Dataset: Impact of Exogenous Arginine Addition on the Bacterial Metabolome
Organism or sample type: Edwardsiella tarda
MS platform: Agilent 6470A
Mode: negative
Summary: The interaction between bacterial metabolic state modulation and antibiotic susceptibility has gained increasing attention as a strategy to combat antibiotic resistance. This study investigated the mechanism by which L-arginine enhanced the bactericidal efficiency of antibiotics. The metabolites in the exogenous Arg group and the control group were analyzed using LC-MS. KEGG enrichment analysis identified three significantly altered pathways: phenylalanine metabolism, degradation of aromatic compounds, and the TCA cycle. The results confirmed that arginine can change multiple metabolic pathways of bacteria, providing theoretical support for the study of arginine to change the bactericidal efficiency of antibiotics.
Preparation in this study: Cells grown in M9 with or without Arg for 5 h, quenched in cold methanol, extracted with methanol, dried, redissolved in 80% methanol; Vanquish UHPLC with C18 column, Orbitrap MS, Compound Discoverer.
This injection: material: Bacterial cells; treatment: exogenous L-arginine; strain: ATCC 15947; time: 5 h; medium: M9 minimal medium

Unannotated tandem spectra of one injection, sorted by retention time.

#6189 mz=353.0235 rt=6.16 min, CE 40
Product m/z	Int.
178.9918	45
216.9886	49
228.9881	100
248.9953	74
264.9879	62
266.9843	45
292.9870	46
312.9885	53
332.9883	37
353.0262	36

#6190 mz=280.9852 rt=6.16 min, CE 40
Product m/z	Int.
116.9945	13
166.9917	14
194.9869	12
200.9960	10
204.9886	17
221.0035	13
232.9823	23
240.9884	100
260.9956	41
280.9841	35

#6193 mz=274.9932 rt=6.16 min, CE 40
Product m/z	Int.
92.9945	19
178.9919	15
206.8973	19
206.9868	19
214.9924	27
226.9924	13
234.9738	13
234.9970	16
254.9844	100
274.9908	55

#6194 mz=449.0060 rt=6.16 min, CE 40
Product m/z	Int.
214.9923	36
228.9890	37
240.9887	76
256.9818	53
260.9962	38
264.9879	84
281.0011	43
304.9976	46
324.9988	44
449.0038	100

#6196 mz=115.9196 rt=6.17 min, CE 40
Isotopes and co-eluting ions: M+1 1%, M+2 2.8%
Product m/z	Int.
99.9246	52
100.9247	1
115.9197	100

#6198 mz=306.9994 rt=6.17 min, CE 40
Product m/z	Int.
102.9557	21
190.9919	12
216.9887	46
218.9866	15
226.9922	17
238.9919	11
240.9891	10
247.0020	16
266.9850	100
286.9916	41

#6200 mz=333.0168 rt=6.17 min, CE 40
Product m/z	Int.
178.9915	68
188.9965	50
216.9890	75
229.0114	52
244.9814	66
252.9883	100
264.9927	61
273.0013	77
292.9854	87
312.9873	87

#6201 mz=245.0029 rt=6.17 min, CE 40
Product m/z	Int.
128.9947	16
176.9958	26
178.9917	53
180.9887	20
185.0014	21
204.9890	100
205.0082	27
216.9888	53
224.9949	75
245.0052	41

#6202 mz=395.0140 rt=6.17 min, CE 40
Product m/z	Int.
146.9376	78
190.9274	95
202.9919	99
227.2010	79
240.9880	100
250.9924	92
271.0004	80
314.9836	95
354.9837	84
374.9849	95

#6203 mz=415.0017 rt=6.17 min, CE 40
Product m/z	Int.
202.9923	65
218.7732	40
222.9985	51
230.9859	38
250.9932	93
271.0002	78
291.0063	47
311.0168	39
394.9973	43
415.0004	100

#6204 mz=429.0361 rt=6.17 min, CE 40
Product m/z	Int.
219.7477	98
224.9958	67
240.9897	53
245.0035	100
252.9893	54
256.9840	52
265.0154	69
285.0153	53
348.9919	51
408.9966	75

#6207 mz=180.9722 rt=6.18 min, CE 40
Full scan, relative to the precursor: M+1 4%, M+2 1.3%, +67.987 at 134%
Product m/z	Int.
68.9945	11
92.9186	4
94.9926	3
112.9844	100
130.9915	2
132.9895	7
136.9088	3
140.9946	8
160.9848	6
161.0016	11

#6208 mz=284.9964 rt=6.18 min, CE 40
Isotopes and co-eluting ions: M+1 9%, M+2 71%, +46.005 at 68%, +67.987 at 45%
Product m/z	Int.
128.9948	17
178.9917	52
194.9865	12
197.0022	12
216.9887	84
224.9960	17
244.9826	100
256.9843	25
264.9886	99
284.9975	66

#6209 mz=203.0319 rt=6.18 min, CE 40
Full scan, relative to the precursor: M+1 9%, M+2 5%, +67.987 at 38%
Product m/z	Int.
91.0540	10
116.9945	17
135.0441	100
136.0475	4
154.9915	8
182.9869	19
183.0052	3
203.0319	3

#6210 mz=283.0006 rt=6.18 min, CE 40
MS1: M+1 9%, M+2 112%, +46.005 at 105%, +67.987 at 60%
Product m/z	Int.
166.9919	47
194.9871	67
202.9922	50
214.9923	62
216.9887	100
222.9810	43
222.9990	56
242.9835	78
254.9854	42
262.9896	88

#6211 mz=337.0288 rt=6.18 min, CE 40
Product m/z	Int.
204.9888	62
228.9878	57
232.9831	89
240.9879	45
252.9885	42
256.9807	67
268.9821	56
276.9860	68
296.9974	57
316.9872	100

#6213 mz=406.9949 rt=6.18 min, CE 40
Product m/z	Int.
92.9944	32
112.9843	67
135.0440	100
203.0317	80
219.8580	55
290.9863	37
302.9888	30
326.9850	41
366.9797	50
386.9937	43

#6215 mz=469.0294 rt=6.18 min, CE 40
Product m/z	Int.
78.9576	33
174.9556	21
264.9874	100
266.9855	18
278.9860	36
284.9955	91
305.0035	68
325.0110	56
345.0186	40
449.0035	27

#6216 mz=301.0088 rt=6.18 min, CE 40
Product m/z	Int.
116.9946	24
166.9917	23
204.9888	22
216.9884	21
232.9827	39
240.9885	100
252.9880	32
261.0005	52
280.9853	47
281.0050	33

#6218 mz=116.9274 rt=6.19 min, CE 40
Product m/z	Int.
99.9246	18
100.9247	2
116.9277	100

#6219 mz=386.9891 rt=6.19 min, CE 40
Product m/z	Int.
202.9921	60
216.9886	51
222.9983	100
240.9885	24
243.0051	81
254.9843	25
263.0123	63
282.9818	49
283.0180	30
366.9810	22

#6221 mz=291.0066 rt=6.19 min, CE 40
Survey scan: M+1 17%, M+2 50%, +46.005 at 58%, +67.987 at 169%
Product m/z	Int.
166.9917	42
186.9980	65
202.9921	60
204.9886	100
207.0048	32
223.0004	37
230.9853	49
250.9931	97
270.9807	51
271.0081	42

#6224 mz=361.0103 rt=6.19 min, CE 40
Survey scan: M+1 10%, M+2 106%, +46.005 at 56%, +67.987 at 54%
Product m/z	Int.
68.9943	27
178.9921	23
216.9885	28
252.9883	100
272.9979	34
280.9803	63
292.9864	22
300.9887	96
320.9959	81
340.9922	52

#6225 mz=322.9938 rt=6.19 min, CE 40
Product m/z	Int.
178.9916	69
198.9983	60
214.9921	45
216.9888	73
219.0048	62
242.9863	44
262.9935	58
282.9812	62
302.9886	69
322.9929	100

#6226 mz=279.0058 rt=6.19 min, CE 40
Product m/z	Int.
96.9589	37
116.9944	24
130.9912	22
190.9920	70
192.9885	32
210.9992	30
218.9865	71
230.9820	18
238.9929	100
259.0020	73

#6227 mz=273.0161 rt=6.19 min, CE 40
Product m/z	Int.
116.9945	31
166.9917	26
169.0071	18
185.0008	17
204.9884	36
205.0079	13
212.9968	28
232.9833	78
233.0035	18
252.9877	100

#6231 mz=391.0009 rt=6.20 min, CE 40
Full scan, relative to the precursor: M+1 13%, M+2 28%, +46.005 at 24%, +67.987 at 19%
Product m/z	Int.
216.9887	45
262.9922	9
266.9861	100
286.9918	52
302.9845	18
306.9985	20
330.9793	22
350.9853	16
370.9935	10
390.9988	35

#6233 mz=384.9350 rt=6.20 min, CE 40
Product m/z	Int.
112.9844	100
180.9724	15
240.9881	33
248.9603	13
260.9952	18
278.9843	13
281.0036	16
304.9805	12
324.9889	16
364.9905	14

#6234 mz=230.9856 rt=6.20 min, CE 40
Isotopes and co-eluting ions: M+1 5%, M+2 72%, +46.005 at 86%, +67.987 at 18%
Product m/z	Int.
68.9946	16
116.9945	18
140.9945	17
154.9912	5
163.0394	7
182.9863	14
190.9921	47
210.9805	18
210.9984	45
230.9859	100

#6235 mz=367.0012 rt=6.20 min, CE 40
Product m/z	Int.
202.9922	47
216.9892	34
222.9990	64
240.9885	73
243.0080	40
278.9832	50
306.9773	97
326.9842	74
346.9911	78
366.9969	100

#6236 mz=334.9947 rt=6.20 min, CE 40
Product m/z	Int.
178.9921	23
190.9918	29
210.9988	30
216.9888	24
228.9888	51
266.9848	56
274.9910	33
294.9764	70
314.9835	80
334.9920	100

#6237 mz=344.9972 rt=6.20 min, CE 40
Product m/z	Int.
190.9919	29
218.9866	26
228.9886	38
256.9823	54
264.9880	100
276.9880	32
278.9836	24
285.0016	50
304.9869	68
324.9949	72

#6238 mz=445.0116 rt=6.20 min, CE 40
Product m/z	Int.
252.9876	83
272.9953	28
280.9837	39
288.9910	31
300.9868	73
318.9804	29
320.9971	37
364.9897	29
404.9905	46
445.0062	100

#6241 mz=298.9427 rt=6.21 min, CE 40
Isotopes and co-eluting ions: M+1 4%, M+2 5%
Product m/z	Int.
79.9562	21
98.9545	8
150.9877	4
190.9918	3
238.9929	5
259.0027	3
266.9634	3
278.9835	14
282.9950	9
298.9433	100

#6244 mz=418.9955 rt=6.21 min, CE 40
Product m/z	Int.
214.9917	56
228.9892	69
234.9985	100
255.0060	95
266.9849	81
270.9214	42
275.0132	76
294.9818	73
295.0179	50
314.9885	63

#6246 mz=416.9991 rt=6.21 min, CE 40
Product m/z	Int.
135.0438	68
216.9880	41
228.9886	42
240.9883	44
252.9874	100
272.9969	67
290.9843	47
356.9861	42
396.9976	51
417.0014	86

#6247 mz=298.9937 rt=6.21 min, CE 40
Product m/z	Int.
79.9562	100
98.9545	37
150.9878	17
190.9922	14
218.9866	16
238.9928	24
259.0024	16
278.9832	64
282.9946	38
298.9914	62

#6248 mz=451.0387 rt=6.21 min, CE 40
Product m/z	Int.
219.2671	53
226.9921	46
240.9887	59
246.9982	100
267.0070	78
278.9841	55
287.0122	51
306.9801	84
307.0171	42
326.9841	47

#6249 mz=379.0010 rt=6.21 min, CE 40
Product m/z	Int.
146.9601	53
174.9551	100
242.9440	25
250.9913	16
290.9844	37
298.9901	18
318.9844	31
338.9841	30
358.9900	29
378.9978	55

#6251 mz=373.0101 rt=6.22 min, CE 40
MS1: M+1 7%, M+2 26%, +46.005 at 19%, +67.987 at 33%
Product m/z	Int.
219.0421	16
228.9888	100
248.9952	78
264.9880	27
269.0027	53
289.0111	21
292.9821	22
312.9878	23
332.9951	21
352.9946	22

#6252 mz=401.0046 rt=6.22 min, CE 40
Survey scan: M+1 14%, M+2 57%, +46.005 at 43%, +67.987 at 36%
Product m/z	Int.
190.9919	33
228.9886	95
248.9943	39
256.9840	100
264.9874	28
276.9900	85
296.9963	69
340.9876	56
360.9883	31
380.9914	33

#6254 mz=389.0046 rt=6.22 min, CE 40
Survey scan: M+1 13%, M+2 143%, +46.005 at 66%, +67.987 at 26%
Product m/z	Int.
216.9884	50
252.9876	35
264.9871	32
280.9818	24
288.9862	22
300.9874	23
328.9798	56
348.9891	43
368.9937	32
389.0000	100

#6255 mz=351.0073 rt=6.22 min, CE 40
Product m/z	Int.
178.9918	36
206.9869	29
216.9888	35
226.9931	37
240.9891	24
244.9826	27
246.9993	49
290.9843	100
310.9929	51
330.9908	50

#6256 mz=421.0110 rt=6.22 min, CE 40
Product m/z	Int.
228.9889	72
253.2176	100
256.9824	59
264.9886	56
276.9886	67
296.9972	54
340.9812	67
360.9869	58
380.9892	62
400.9969	66

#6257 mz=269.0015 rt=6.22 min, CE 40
Product m/z	Int.
116.9946	13
154.9915	21
178.9919	12
182.9866	14
188.9960	11
209.0024	14
220.9831	21
228.9884	100
240.9885	17
248.9971	81

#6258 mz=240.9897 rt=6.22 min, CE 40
Product m/z	Int.
154.9915	60
173.0012	11
173.1176	8
180.9892	8
192.9892	23
198.0674	8
200.9965	18
220.9821	65
221.0026	17
240.9878	100

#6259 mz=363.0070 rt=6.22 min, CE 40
Product m/z	Int.
190.9922	31
219.2274	31
228.9890	26
238.9917	28
256.9838	36
258.9991	25
262.9922	25
302.9843	100
322.9916	69
342.9935	64

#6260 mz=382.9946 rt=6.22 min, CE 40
Product m/z	Int.
190.9918	37
218.9866	29
228.9887	27
238.9922	48
256.9828	26
258.9999	38
302.9850	58
342.9871	32
362.9891	34
382.9957	100

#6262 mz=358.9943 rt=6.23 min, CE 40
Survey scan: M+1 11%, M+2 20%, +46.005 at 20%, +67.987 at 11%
Product m/z	Int.
92.9944	18
250.9924	14
254.9858	100
274.9916	33
278.9834	18
290.9836	23
298.9933	18
318.9753	25
338.9831	25
358.9911	70

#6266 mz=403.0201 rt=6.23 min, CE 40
Product m/z	Int.
115.9194	40
130.9431	55
238.9924	47
278.9824	100
298.9893	54
302.9853	52
314.9828	45
342.9865	55
362.9844	46
382.9972	48

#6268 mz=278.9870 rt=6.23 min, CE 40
Product m/z	Int.
92.9945	20
96.9589	30
130.9914	22
180.9886	36
190.9921	59
192.9890	57
210.9986	29
218.9868	68
238.9933	100
259.0023	74

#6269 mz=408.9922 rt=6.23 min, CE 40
Product m/z	Int.
222.0025	29
252.9866	33
280.9799	32
300.9909	29
304.9816	100
324.9870	37
328.9880	32
348.9945	28
368.9828	40
388.9920	42

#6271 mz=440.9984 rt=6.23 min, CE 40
Product m/z	Int.
228.9897	25
266.9856	64
292.9853	29
316.9824	100
336.9868	39
340.9906	24
380.9867	24
400.9905	32
421.0009	33
440.9974	88

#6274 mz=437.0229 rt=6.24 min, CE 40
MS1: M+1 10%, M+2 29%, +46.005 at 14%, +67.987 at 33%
Product m/z	Int.
216.9890	22
252.9890	94
266.9843	24
270.9217	33
272.9954	84
293.0028	62
313.0091	48
333.0186	20
336.9904	23
418.9598	100

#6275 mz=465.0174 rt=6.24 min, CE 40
Product m/z	Int.
219.8962	37
252.9884	87
267.2325	28
272.9962	37
280.9841	58
296.2675	87
300.9898	100
320.9957	66
341.0033	55
445.0057	30

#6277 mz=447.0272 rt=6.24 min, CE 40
Product m/z	Int.
146.9601	44
174.9554	100
214.9923	35
234.9986	36
242.9441	34
262.9924	42
283.0000	67
298.9893	28
303.0139	31
323.0177	25

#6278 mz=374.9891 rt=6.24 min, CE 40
Product m/z	Int.
102.9555	60
240.9884	54
247.0012	36
266.9834	35
268.9826	48
274.9931	36
306.9771	48
314.9831	100
334.9879	66
354.9882	70

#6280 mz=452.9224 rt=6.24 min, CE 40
Product m/z	Int.
112.9844	100
180.9721	17
240.9884	20
248.9602	28
268.9810	13
285.2085	8
288.9905	8
352.9884	7
392.9930	8
412.9999	8

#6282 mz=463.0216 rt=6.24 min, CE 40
Product m/z	Int.
78.9579	4
135.0439	9
214.9928	5
250.9941	5
279.0060	4
290.9822	8
295.2639	100
318.9840	6
402.9940	4
423.0004	4

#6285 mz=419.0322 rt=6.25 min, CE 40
Product m/z	Int.
214.9921	53
228.9888	68
234.9983	85
255.0055	100
266.9854	81
275.0140	65
294.9814	66
314.9851	55
378.9887	41
398.9885	43
